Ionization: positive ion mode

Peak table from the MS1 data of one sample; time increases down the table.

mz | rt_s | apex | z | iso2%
576.543 | 977 | 5.6e1 | - | -
563.537 | 977 | 3.1e1 | - | -
642.607 | 977 | 2.9e1 | - | -
730.681 | 977 | 2.4e1 | - | -
521.488 | 977 | 2.1e1 | - | -
760.748 | 977 | 1.7e1 | - | -
480.454 | 977 | 1.5e1 | - | -
766.732 | 977 | 1.3e1 | - | -
650.658 | 978 | 5.7e1 | - | -
646.629 | 978 | 4.8e1 | - | -
644.614 | 978 | 4.6e1 | - | -
593.578 | 978 | 4.6e1 | - | -
610.620 | 978 | 4.2e1 | - | -
704.690 | 978 | 3.5e1 | - | -
570.478 | 978 | 2.6e1 | - | -
681.691 | 978 | 2.4e1 | - | -
391.292 | 978 | 1.9e1 | - | -
596.614 | 978 | 5.6e1 | - | -
526.539 | 978 | 3.8e1 | - | -
669.597 | 978 | 2.8e1 | - | -
545.482 | 978 | 1.7e1 | - | -
526.431 | 978 | 1.5e1 | - | -
574.525 | 979 | 4.7e1 | - | -
747.659 | 979 | 1.5e1 | - | -
581.580 | 979 | 4.6e1 | - | -
401.288 | 979 | 2.9e1 | - | -
508.493 | 979 | 2.7e1 | - | -
752.712 | 979 | 2.0e1 | - | -
555.578 | 979 | 1.6e1 | - | -
590.563 | 980 | 5.8e1 | - | -
663.652 | 980 | 4.4e1 | - | -
494.474 | 980 | 3.0e1 | - | -
443.343 | 980 | 2.8e1 | - | -
523.511 | 980 | 2.8e1 | - | -
136.029 | 980 | 1.4e1 | - | -
591.573 | 980 | 5.0e1 | - | -
534.502 | 980 | 3.9e1 | - | -
670.627 | 980 | 3.6e1 | - | -
722.685 | 980 | 3.0e1 | - | -
626.540 | 980 | 1.7e1 | - | -
